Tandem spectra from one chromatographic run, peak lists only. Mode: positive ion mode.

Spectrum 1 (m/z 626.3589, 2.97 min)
88.1141 / 17, 167.0677 / 4, 263.2390 / 1, 348.2990 / 5, 433.3727 / 15, 566.3642 / 2, 573.4940 / 2, 591.4467 / 6, 609.2966 / 4, 609.3775 / 3, 609.4935 / 3, 609.5283 / 3, 626.3661 / 100

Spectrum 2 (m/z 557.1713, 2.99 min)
223.0629 / 17, 224.0648 / 16, 225.0597 / 16, 268.9955 / 12, 269.9964 / 8, 282.0503 / 12, 283.0488 / 13, 284.0501 / 11, 356.0707 / 32, 357.0653 / 40, 358.0703 / 59, 371.1056 / 12, 372.1026 / 46, 373.0999 / 56, 374.1003 / 100, 540.1509 / 26, 540.2579 / 13, 557.1763 / 67

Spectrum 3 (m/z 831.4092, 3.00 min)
301.1413 / 9, 553.2537 / 100, 831.4124 / 25

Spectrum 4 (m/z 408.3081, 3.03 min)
88.1147 / 6, 129.1023 / 4, 149.0223 / 100, 150.0874 / 5, 167.0346 / 14, 178.1208 / 5, 195.1198 / 9, 221.1745 / 24, 248.1727 / 8, 249.1657 / 7, 250.1798 / 32, 261.1395 / 7, 266.1704 / 19, 279.1634 / 9, 362.3040 / 7, 391.2880 / 53, 406.2887 / 7, 408.3065 / 58

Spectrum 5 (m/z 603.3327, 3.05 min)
59.0628 / 3, 228.9964 / 3, 323.2765 / 25, 379.0968 / 1, 435.1612 / 8, 435.1917 / 2, 483.1911 / 2, 543.3773 / 8, 585.4834 / 2, 603.3314 / 100

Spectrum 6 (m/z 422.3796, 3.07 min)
59.0650 / 4, 89.0616 / 12, 133.0850 / 15, 144.1244 / 4, 149.0215 / 11, 177.1103 / 4, 195.1213 / 53, 223.1447 / 4, 223.1563 / 16, 321.2124 / 5, 323.2267 / 5, 327.0334 / 4, 369.3126 / 4, 381.2609 / 4, 404.3547 / 7, 405.3060 / 16, 405.3534 / 100, 422.3843 / 79

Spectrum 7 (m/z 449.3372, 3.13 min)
59.0620 / 58, 104.9910 / 7, 117.0087 / 7, 147.0205 / 7, 159.0148 / 3, 165.0262 / 3, 197.0614 / 2, 213.0117 / 3, 229.0964 / 3, 243.0194 / 21, 307.2579 / 5, 315.2357 / 8, 361.1003 / 8, 367.2820 / 100, 389.2574 / 40, 407.2634 / 9, 417.1583 / 15, 431.3425 / 2

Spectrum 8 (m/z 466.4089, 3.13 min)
85.1020 / 4, 239.1495 / 12, 265.2163 / 3, 323.2245 / 14, 324.2269 / 26, 384.2419 / 4, 403.3663 / 12, 405.2334 / 14, 406.2301 / 56, 406.3285 / 6, 413.3410 / 15, 425.1920 / 3, 431.2616 / 20, 431.2884 / 3, 431.3409 / 21, 449.2678 / 3, 449.2818 / 12, 449.3796 / 100

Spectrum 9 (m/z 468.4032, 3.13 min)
279.2329 / 8, 283.1703 / 11, 307.2487 / 91, 348.2723 / 11, 367.2754 / 62, 367.2985 / 17, 367.3181 / 11, 397.3272 / 11, 397.3469 / 11, 405.3736 / 69, 408.3421 / 15, 415.3519 / 94, 427.3615 / 9, 433.3702 / 95, 445.3871 / 6, 451.3772 / 31, 451.4124 / 8, 468.3965 / 100

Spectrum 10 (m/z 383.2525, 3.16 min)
301.1392 / 6, 323.2260 / 89, 324.2335 / 4, 341.2374 / 4, 383.2556 / 100

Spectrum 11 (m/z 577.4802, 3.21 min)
265.2163 / 3, 279.2288 / 3, 293.2410 / 2, 391.3632 / 3, 397.3450 / 2, 405.3679 / 9, 419.3978 / 4, 435.3517 / 3, 449.3571 / 2, 463.3678 / 2, 477.4004 / 2, 505.4354 / 2, 517.2570 / 2, 523.4563 / 3, 541.4420 / 2, 541.4631 / 5, 559.4690 / 63, 577.4767 / 100

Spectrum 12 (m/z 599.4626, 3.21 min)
204.1455 / 1, 219.1733 / 24, 220.1768 / 26, 221.1805 / 10, 546.5002 / 2, 564.4907 / 1, 581.4593 / 1, 582.3766 / 4, 582.5035 / 1, 599.4598 / 100

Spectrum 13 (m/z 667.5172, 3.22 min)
309.2093 / 17, 323.2248 / 13, 341.2332 / 1, 365.2358 / 1, 383.2420 / 3, 607.4928 / 13, 625.5193 / 1, 667.5182 / 100

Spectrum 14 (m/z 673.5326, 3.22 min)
329.2420 / 100, 367.2820 / 19, 389.2610 / 6, 613.5034 / 6, 673.5342 / 88

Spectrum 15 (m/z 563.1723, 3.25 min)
117.0109 / 11, 145.0953 / 1, 161.1335 / 1, 283.1902 / 1, 285.1620 / 5, 323.2225 / 3, 443.1640 / 1, 443.2033 / 2, 443.2731 / 1, 481.2172 / 4, 503.1857 / 3, 503.2123 / 5, 533.1333 / 3, 533.1595 / 7, 545.4912 / 13, 546.4877 / 2, 561.3945 / 1, 563.1694 / 100

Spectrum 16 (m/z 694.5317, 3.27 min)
279.1583 / 7, 350.3054 / 4, 414.2726 / 4, 415.2751 / 5, 579.5341 / 100, 634.3795 / 2, 634.4321 / 2, 634.5019 / 2, 694.5300 / 36

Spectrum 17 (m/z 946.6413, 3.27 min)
367.2675 / 8, 556.3394 / 2, 602.3555 / 100, 886.4233 / 4, 927.5781 / 3, 929.6920 / 4, 946.6447 / 21

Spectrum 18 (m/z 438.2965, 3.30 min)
113.0003 / 10, 169.0252 / 61, 378.1306 / 2, 397.2881 / 3, 421.2675 / 100, 438.2972 / 26

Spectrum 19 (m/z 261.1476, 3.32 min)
59.0601 / 6, 98.9745 / 100, 99.9816 / 12, 140.0007 / 62, 141.0056 / 28, 158.9945 / 22, 159.0316 / 10, 160.0067 / 25, 201.0696 / 22, 226.1476 / 12, 226.1827 / 6, 261.1487 / 13

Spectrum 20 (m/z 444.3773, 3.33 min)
59.0634 / 29, 310.2212 / 4, 317.2900 / 2, 324.2195 / 4, 324.2351 / 9, 342.2343 / 5, 363.2828 / 5, 363.3716 / 16, 363.3904 / 3, 381.3792 / 21, 384.2475 / 4, 391.3480 / 12, 391.3705 / 4, 409.3611 / 6, 409.3773 / 8, 427.3564 / 6, 427.3809 / 11, 444.3798 / 100

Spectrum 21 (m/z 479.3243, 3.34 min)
59.0634 / 14, 88.1129 / 100, 89.1163 / 23, 479.3268 / 64

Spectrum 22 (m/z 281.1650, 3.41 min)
98.9722 / 3, 121.0296 / 6, 122.0283 / 3, 123.0337 / 3, 149.0223 / 52, 150.0254 / 87, 151.0279 / 100, 205.0858 / 5, 206.0884 / 7, 207.0925 / 21, 281.1638 / 24

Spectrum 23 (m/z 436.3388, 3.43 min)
88.1157 / 4, 89.0615 / 7, 149.0221 / 38, 167.0339 / 10, 222.1218 / 12, 377.1225 / 38, 377.1403 / 33, 383.3282 / 4, 391.2664 / 12, 391.2866 / 54, 401.3706 / 12, 418.3572 / 4, 418.3832 / 4, 419.3697 / 100, 419.4028 / 12

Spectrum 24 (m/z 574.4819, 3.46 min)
149.0237 / 52, 205.0850 / 33, 277.2156 / 20, 279.1594 / 100, 279.2341 / 13, 293.2458 / 2, 296.1865 / 4, 296.2312 / 3, 296.3296 / 3, 369.3202 / 3, 437.3396 / 6, 447.3395 / 3, 473.3546 / 4, 521.4370 / 5, 539.4319 / 4, 539.4528 / 10, 556.4432 / 9, 557.4557 / 78

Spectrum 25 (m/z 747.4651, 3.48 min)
177.0904 / 12, 178.0955 / 4, 276.0968 / 9, 294.1030 / 6, 382.1530 / 4, 400.1447 / 5, 438.1995 / 9, 506.1908 / 37, 544.2405 / 8, 562.2507 / 39, 600.3113 / 9, 618.3181 / 91, 674.3770 / 50, 685.4406 / 6, 687.3702 / 5, 730.4382 / 31, 730.4911 / 3, 747.4681 / 100

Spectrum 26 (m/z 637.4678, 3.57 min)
59.0628 / 3, 89.0594 / 2, 133.0850 / 2, 177.1123 / 2, 221.1342 / 1, 337.0188 / 1, 353.2162 / 1, 393.0865 / 1, 413.2560 / 1, 449.1440 / 1, 525.1761 / 2, 577.2534 / 1, 577.3895 / 1, 581.2427 / 15, 601.4226 / 2, 628.9542 / 7, 629.4503 / 3, 637.4650 / 100

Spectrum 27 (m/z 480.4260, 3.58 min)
88.0789 / 4, 88.1122 / 100, 89.0622 / 5, 89.0747 / 6, 89.1160 / 29, 90.1191 / 3, 133.0856 / 17, 133.1042 / 4, 167.9939 / 33, 207.0282 / 7, 239.1454 / 5, 355.0771 / 5, 427.3618 / 4, 462.2490 / 17, 462.8526 / 4, 463.2459 / 11, 463.3927 / 59, 463.4125 / 35

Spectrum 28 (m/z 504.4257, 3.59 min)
59.0629 / 3, 149.0231 / 3, 164.0862 / 3, 165.0890 / 7, 391.2859 / 2, 428.3654 / 100, 446.3777 / 48, 469.3427 / 5, 469.3622 / 5, 487.2969 / 4, 504.4264 / 60

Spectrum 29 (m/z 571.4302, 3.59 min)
89.0597 / 3, 133.0860 / 4, 177.1105 / 4, 221.1388 / 2, 265.1672 / 2, 297.3263 / 2, 341.3422 / 3, 353.2164 / 2, 413.2708 / 5, 436.7781 / 2, 447.4103 / 1, 490.4741 / 1, 518.4627 / 1, 554.4019 / 2, 554.4733 / 1, 562.9160 / 25, 563.4163 / 6, 571.4270 / 100

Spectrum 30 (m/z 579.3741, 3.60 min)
301.1400 / 100, 543.4741 / 4, 561.4856 / 13

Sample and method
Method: reversed-phase LC-MS QTOF positive mode
Run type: pooled QC
Data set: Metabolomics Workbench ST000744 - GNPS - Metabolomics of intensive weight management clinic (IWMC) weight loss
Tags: Metabolomics Workbench, ST000744, MS analysis
